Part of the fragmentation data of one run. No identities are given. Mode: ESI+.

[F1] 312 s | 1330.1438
strong (>30%): 159.0924 183.0755 183.1476 201.0885 274.1036 387.1507 429.2720 573.2208 630.2497 631.2534 1330.1335
medium (5-30%): 254.1150 517.1990 612.2418

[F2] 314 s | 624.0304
strong (>30%): 622.0283
medium (5-30%): 477.9899 540.0058
weak (<5%): 393.9700 455.9865 475.9950 558.0173

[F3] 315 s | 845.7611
strong (>30%): 129.1015 187.1427 201.1231 215.1377 260.1054
medium (5-30%): 120.0809 136.0750 149.0728 243.1338 300.1185 373.1885 668.9054 732.9514 733.4526

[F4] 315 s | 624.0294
strong (>30%): 622.0289
medium (5-30%): 540.0041
weak (<5%): 393.9693 475.9928 477.9892 558.0153 624.0320

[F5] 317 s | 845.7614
strong (>30%): 104.0522 129.1014 187.1429 201.1233 215.1381 260.1043
medium (5-30%): 102.0539 136.0747 300.1186 373.1889 604.8845 732.9489 733.4547 797.4839

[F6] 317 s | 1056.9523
strong (>30%): 129.1014 260.1045 300.1172
medium (5-30%): 149.0734 187.1427 201.1225 215.1428 243.1303 282.1097 344.1805 373.1919 624.8577 674.8876 731.4376

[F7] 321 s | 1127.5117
strong (>30%): 229.1543 274.1024 387.1481
medium (5-30%): 129.1005 159.0888 316.1840 444.1782 573.2227 630.2439 896.4194 989.9186 1124.5493 1124.5797 1124.5885

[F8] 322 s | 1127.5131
strong (>30%): 229.1536 274.1005 630.2509
medium (5-30%): 129.1007 136.0746 159.0920 183.1462 216.1366 254.1125 316.1876 387.1495 426.2388 573.2383 1124.5739

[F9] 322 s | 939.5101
strong (>30%): 129.1013 187.1427 201.1232 215.1388 243.1331 260.1064 373.1891 401.1632 668.8981
medium (5-30%): 104.0511 149.0750 197.1285 300.1208 344.1794

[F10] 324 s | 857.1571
strong (>30%): 110.0690 129.1002 149.0746 187.1417 201.1245 215.1354 227.1037 240.1348 243.0772 260.1050 373.1845 401.1670 790.4806
medium (5-30%): 229.1212

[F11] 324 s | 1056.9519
strong (>30%): 149.0742 187.1441 201.1208 260.1053 261.1085 373.1884
medium (5-30%): 175.1188 215.1408 243.0806 344.1797 429.2742 731.9187 838.9688 871.8281

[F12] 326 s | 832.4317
strong (>30%): 129.1012 136.0741 159.0863 211.1020 226.1149 231.1162 376.1956
medium (5-30%): 101.0716 120.0819 187.1101 198.1228 297.1530 661.3914 785.9067

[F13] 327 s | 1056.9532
strong (>30%): 129.1013 218.1059 260.1049 373.1907 674.9014 903.0047
medium (5-30%): 120.0778 120.0919 187.1390 383.1494 441.3171 512.1910 602.6625 953.0248

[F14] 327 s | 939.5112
strong (>30%): 129.1012 131.0820 149.0745 187.1433 201.1220 215.1379 260.1056 261.1089 300.1206 373.1874 604.3874 668.9003 732.9527 871.8342

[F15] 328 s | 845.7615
strong (>30%): 104.0521 129.1008 187.1420 215.1385 260.1071
medium (5-30%): 110.0706 157.0947 185.0935 186.1230 300.1201 373.1879 604.3882 669.4061 732.9528

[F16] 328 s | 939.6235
strong (>30%): 129.1035 149.0727 215.1389 260.1041 401.1575
medium (5-30%): 110.0702 136.0746 138.0538 187.1446 373.1911 604.3833 668.9009 669.4078 733.4407

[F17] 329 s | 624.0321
strong (>30%): 622.0286
medium (5-30%): 477.9868 540.0048 558.0148
weak (<5%): 393.9727 455.9883

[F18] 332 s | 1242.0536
strong (>30%): 159.0901 229.1542 392.2150 1128.4924
medium (5-30%): 129.1029 201.0914 230.1538 261.1349 274.1025 387.1486 574.2501 630.2621 1046.9553 1187.5610

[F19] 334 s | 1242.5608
strong (>30%): 229.1538
medium (5-30%): 159.0888 230.1569 272.1208 274.1053 387.1508 388.1607 392.2184 545.2291 573.2303 630.2486 793.3134 1046.9712 1128.4913

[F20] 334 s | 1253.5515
strong (>30%): 129.1049 159.0889 229.1554 274.1072 1253.5526
medium (5-30%): 226.1189 369.1415 392.2153 530.2573 841.0189 989.9405 1057.9364 1139.4786 1174.5319

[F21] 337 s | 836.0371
strong (>30%): 120.0806 129.1014 136.0740 141.0668 158.0958 215.1006 217.0830 218.1504 229.1542 258.1067 268.1654 372.1665 652.3779 658.3545

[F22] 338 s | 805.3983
strong (>30%): 120.0799 129.1011 136.0768 159.0918 187.1061 215.1050 233.1643 362.1702 622.0146
medium (5-30%): 173.1266 215.1358 373.1876 520.7886 668.3964

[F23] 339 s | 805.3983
strong (>30%): 110.0691 120.0785 129.1014 136.0767 187.1065 195.1089 201.1244 209.1360 216.0906 223.1070 233.1613 245.1326 343.1141 425.2148

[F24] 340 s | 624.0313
strong (>30%): 622.0287
medium (5-30%): 477.9890 540.0067
weak (<5%): 558.0177

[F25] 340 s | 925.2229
strong (>30%): 136.0753 187.1066 274.1376
medium (5-30%): 120.0793 129.1027 159.0923 173.1293 185.0932 201.1186 228.1445 244.1313 252.1309 357.1778 465.1242

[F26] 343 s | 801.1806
strong (>30%): 110.0710 120.0799 129.1008 136.0750 186.1258 187.1141 195.1151 200.1360 226.1212 226.1558 311.1632 470.7290 536.2614 726.3828

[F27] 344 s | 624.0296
strong (>30%): 622.0286
medium (5-30%): 477.9865 540.0048
weak (<5%): 455.9868 558.0150

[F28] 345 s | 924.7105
strong (>30%): 110.0702 120.0814 129.1012 136.0748 159.0918 185.0941 187.1063 274.1411
medium (5-30%): 240.1343 260.0962 465.1406 622.0258 921.9979 923.0165

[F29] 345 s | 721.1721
strong (>30%): 110.0696 120.0794 129.0998 136.0765 175.0889 183.1071 187.1056 203.0613 215.1362 216.0960 244.1705 249.1261
medium (5-30%): 226.1578 551.3190

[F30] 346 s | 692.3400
strong (>30%): 129.1006 136.0753 179.0498 193.1207 229.1426 267.1557 275.2008 308.0896 367.2494 368.2443
medium (5-30%): 119.0471 173.1196 229.1719 622.0212

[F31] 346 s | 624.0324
strong (>30%): 622.0284
medium (5-30%): 540.0052
weak (<5%): 475.9942 477.9874 558.0173 624.0322

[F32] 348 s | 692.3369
strong (>30%): 129.1020 193.1199 229.1432 308.0898 367.2443
medium (5-30%): 109.0992 110.0712 136.0761 155.1032 162.0199 267.1571 285.1690 293.2106 350.2299

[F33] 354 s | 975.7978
strong (>30%): 110.0704 120.0811 129.1030 136.0752 185.0946 348.1600
medium (5-30%): 115.0842 119.0485 130.0620 200.0998 213.0923 243.1071 622.0088 860.3942

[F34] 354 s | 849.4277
strong (>30%): 110.0711 120.0805 129.1016 136.0740 159.0914 187.1395
medium (5-30%): 132.0828 141.1033 169.0980 183.1496 261.1631 280.1635 413.1958 846.0229

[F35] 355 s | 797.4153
strong (>30%): 110.0703 120.0814 129.1009 136.0759 159.0906 173.1270 183.1454 197.1282 222.1214 260.0992 267.1324 401.2306 449.2337 717.4435

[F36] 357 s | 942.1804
strong (>30%): 120.0799 129.1011 136.0767 159.0894 201.1226 244.1331
medium (5-30%): 110.0700 155.0824 185.1640 186.0880 187.1435 212.1015 243.1304 535.2789

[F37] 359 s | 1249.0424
strong (>30%): 120.0807 136.0718 187.1041
medium (5-30%): 110.0684 129.1014 141.1006 191.1168 284.1241 550.2863 659.0888 661.5858 665.8456 666.0938 694.8601

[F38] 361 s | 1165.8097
strong (>30%): 110.0695 120.0793 129.1014 136.0743 187.1066 659.0846
medium (5-30%): 191.1175 284.1192 523.8759 524.2762 527.2778 527.4897 546.4886 694.5882

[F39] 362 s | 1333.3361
strong (>30%): 110.0691 120.0797 187.1075 191.1164 284.1198 687.3602
medium (5-30%): 129.1035 203.1402 338.1429 546.2815 665.8409 682.8572 687.6186 694.6106

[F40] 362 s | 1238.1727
strong (>30%): 110.0692 120.0801 129.1020 136.0741 187.1070 191.1157 284.1226 523.8714 546.4808 654.5836 687.3634 694.3551
medium (5-30%): 199.1797 549.8839

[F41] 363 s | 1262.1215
strong (>30%): 110.0703 120.0807 136.0746 187.1057 191.1161
medium (5-30%): 129.1017 550.0876 654.5898 658.8447 665.8406 666.0810 666.3407 687.3579 694.3574

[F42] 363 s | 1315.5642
strong (>30%): 110.0701 120.0797 129.1030 136.0735 187.1072 227.1740 524.0729 654.8330 659.3360 665.8348 687.3592 694.3517
medium (5-30%): 527.4724 654.5875

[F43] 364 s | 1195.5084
strong (>30%): 110.0705 120.0801 129.1013 136.0746 187.1059 191.1177 284.1242
medium (5-30%): 141.1014 169.0949 219.1124 524.0744 555.8893 687.6116 694.6196

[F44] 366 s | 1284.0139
strong (>30%): 110.0688 120.0797 129.1017 136.0748 187.1072 191.1198 284.1222 527.4780 659.0916 666.3380 687.1107 694.3622 694.6038
medium (5-30%): 608.8121

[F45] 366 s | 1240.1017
strong (>30%): 110.0699 120.0803 129.1028 187.1080 284.1221 658.8386 666.0737
medium (5-30%): 136.0750 191.1181 216.0951 549.8925 687.3610 694.3560 694.5983

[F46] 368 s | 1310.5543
strong (>30%): 110.0687 120.0790 129.0997 187.1069 191.1168 216.0979 284.1254 527.2720 550.4973 658.8454 687.6112 694.8555
medium (5-30%): 219.1127 694.1109

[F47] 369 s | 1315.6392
strong (>30%): 110.0713 120.0802 129.1037 136.0746 187.1068 191.1182 201.1223 216.0960 338.1425 524.0693 550.2861 580.3188 687.6163 694.3707

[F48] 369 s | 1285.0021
strong (>30%): 110.0702 120.0791 187.1070 694.3494
medium (5-30%): 121.0814 136.0764 141.1021 191.1148 284.1263 524.0714 527.2568 527.4712 659.3359 666.0862

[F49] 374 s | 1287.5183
strong (>30%): 110.0714 120.0790 129.1007 136.0751 187.1073 191.1175 284.1205 550.1078 659.3357 684.3317 687.3565 687.6084
medium (5-30%): 141.1023 199.1805

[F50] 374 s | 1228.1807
strong (>30%): 120.0800 129.0991 191.1154 219.1106 527.6728 658.8102 687.3478
medium (5-30%): 110.0697 136.0749 284.1208 556.0718 669.5914 687.0970 817.3921

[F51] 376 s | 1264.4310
strong (>30%): 110.0705 120.0805 129.1014 136.0733 187.1094 191.1197 216.0948 219.1148 327.7029 556.1017 658.8362 687.3687 694.3427 888.4492

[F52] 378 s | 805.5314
strong (>30%): 110.0703 120.0791 129.1010 130.0638 136.0745 141.1014 159.0899 169.0963 169.1322 183.1469 201.1221 786.4468 786.7776 787.1091

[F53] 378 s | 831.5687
strong (>30%): 110.0699 120.0794 129.1011 130.0641 136.0745 159.0900 169.0967 169.1310 183.1475 254.1119 274.1021 786.4418 786.7814 787.1102

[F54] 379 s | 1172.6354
strong (>30%): 110.0700 129.1013 136.0744 159.0898 167.0821 169.0990 211.1407 254.1137 274.1013 387.1524 786.7787 787.1107 875.5005 875.8224

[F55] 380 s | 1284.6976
strong (>30%): 110.0704 120.0807 129.1014 136.0747 159.0919 169.0963 201.0838 254.1109 274.1022 387.1480 500.2317 786.4472 786.7789 875.8264

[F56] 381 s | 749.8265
strong (>30%): 110.0703 120.0796 129.1015 136.0750 159.0896 185.1628
medium (5-30%): 141.1018 155.0827 169.0951 169.1327 173.1279 195.0850 237.1262 654.3527

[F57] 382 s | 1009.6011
strong (>30%): 110.0696 129.1006 136.0746 159.0911 169.0966 211.1437 272.1222 274.1031 387.1491 786.4443 786.7789 787.1104 875.8237 876.1606

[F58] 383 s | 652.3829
strong (>30%): 110.0704 120.0795 129.1017 169.1327
medium (5-30%): 136.0746 155.1174 175.1164 185.1625 195.0876 209.1008 212.1383 226.1152 235.1181 244.1271

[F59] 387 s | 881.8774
strong (>30%): 110.0697 120.0800 129.1010 136.0752 159.0906 183.1470
medium (5-30%): 141.1028 169.0959 169.1310 185.0896 185.1647 201.1214 215.1376 326.1670

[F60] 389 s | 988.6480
strong (>30%): 110.0705 129.1012 136.0745
medium (5-30%): 120.0811 130.0608 159.0890 169.0951 173.1290 215.1370 223.1092 226.1175 227.0985 237.1254 254.1135

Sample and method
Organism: Mus musculus
Mass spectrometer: maXis
Preparation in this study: Aqueous and organic extraction fractions; LC-MS on a Bruker maXis QTOF.
Run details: extract: aqueous
Data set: Mouse dataset
MassIVE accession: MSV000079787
